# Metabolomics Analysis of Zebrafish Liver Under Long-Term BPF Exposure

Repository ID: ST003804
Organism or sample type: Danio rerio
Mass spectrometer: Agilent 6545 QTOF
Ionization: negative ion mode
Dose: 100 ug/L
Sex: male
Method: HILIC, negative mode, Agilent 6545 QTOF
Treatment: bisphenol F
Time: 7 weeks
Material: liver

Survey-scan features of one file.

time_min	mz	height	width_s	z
7.52	97.0	5.6e3	19	-
7.52	79.0	1.9e3	18	-
7.52	194.9	1.1e3	14	-
7.52	196.9	6.4e2	12	-
7.52	293.0	4.8e2	12	-
7.55	91.0	1.8e3	8	-
7.57	231.0	6.6e2	10	-
7.58	133.0	8.4e4	13	1
7.58	115.0	4.0e3	14	-
7.58	71.0	6.0e2	13	-
7.60	207.0	1.9e3	8	-
7.60	89.0	6.2e2	16	-
7.62	153.0	1.4e3	8	-
7.65	259.0	1.4e3	14	-
7.65	357.0	4.5e2	8	-
7.67	91.0	1.9e3	5	-
7.73	91.0	1.8e3	7	-
7.73	237.0	4.4e2	14	-
7.78	289.0	1.2e3	9	-
7.78	221.1	4.9e2	9	-
7.80	163.0	8.2e2	29	-
7.83	565.1	5.5e3	7	1
7.88	147.0	4.5e2	24	-
7.92	665.2	1.6e3	17	1
7.92	173.0	5.5e2	14	-
7.95	362.1	1.2e3	9	-
7.97	169.0	1.4e4	9	1
7.98	91.0	1.8e3	6	-
8.00	149.0	6.5e2	12	-
8.02	263.0	6.9e2	7	-
8.03	185.0	2.5e3	8	-
8.05	528.0	4.5e2	14	-
8.07	506.0	4.7e3	16	1
8.07	259.0	3.1e3	8	-
8.08	357.0	2.1e3	8	-
8.10	84.0	4.5e3	510	-
8.10	283.0	7.0e2	19	-
8.13	270.9	1.2e3	13	-
8.13	139.0	8.8e2	10	-
8.13	252.9	8.6e2	20	-
8.16	196.9	8.6e2	6	-
8.20	173.0	6.7e2	7	-
8.21	80.0	8.7e2	14	-
8.25	99.0	1.2e3	17	-
8.25	216.9	3.9e2	8	-
8.26	97.0	3.7e4	16	-
8.26	194.9	2.4e4	10	1
8.28	174.9	2.0e3	18	-
8.31	264.9	4.4e3	7	-
8.31	176.9	5.8e2	7	-
8.33	79.0	1.9e3	9	-
8.33	91.0	1.7e3	23	-
8.33	371.5	1.1e3	9	-
8.35	167.0	4.1e3	9	-
8.35	744.1	9.4e2	9	-
8.36	245.0	7.9e2	8	-
8.40	89.0	3.1e3	20	-
8.43	96.0	4.1e2	44	-
8.45	116.9	1.2e3	38	-
8.50	189.0	3.1e3	9	-
8.50	91.0	1.6e3	12	-
8.50	194.9	1.5e3	34	-
8.55	101.1	3.8e2	8	-
8.56	611.1	1.7e3	8	1
8.58	305.1	6.1e2	5	-
8.58	483.0	3.9e2	12	-
8.70	91.0	1.7e3	13	-
8.70	175.0	4.9e2	47	-
8.73	154.9	4.3e2	21	-
8.75	173.0	1.7e3	19	-
8.86	119.0	1.8e3	67	-
8.88	77.0	4.2e2	40	-
8.98	188.9	4.1e2	11	-
9.03	145.0	1.4e3	19	-
9.03	579.0	8.9e2	9	-
9.11	101.0	5.6e3	13	-
9.19	162.9	4.5e2	10	-
9.21	117.0	2.0e4	10	-
9.21	161.0	6.0e3	11	-
9.21	91.0	1.6e3	6	-
9.21	198.9	1.5e3	9	-
9.21	154.9	1.3e3	9	-
9.23	73.0	6.2e3	11	-
9.23	236.9	6.1e2	7	-
9.23	75.0	4.0e2	9	-
9.26	138.9	2.6e3	13	-
9.26	182.9	2.4e3	13	-
9.26	220.9	1.0e3	10	-
9.29	204.9	9.6e2	12	-
9.31	145.0	2.0e3	18	-
9.31	91.0	1.5e3	12	-
9.31	167.0	1.5e3	11	-
9.31	85.0	4.0e2	10	-
9.33	101.0	1.2e4	17	-
9.33	123.0	2.4e3	10	-
9.34	188.9	5.1e2	10	-
9.44	145.1	4.2e2	12	-
9.51	173.1	4.9e2	11	-
9.52	320.1	6.3e2	9	-
9.56	91.0	1.5e3	8	-
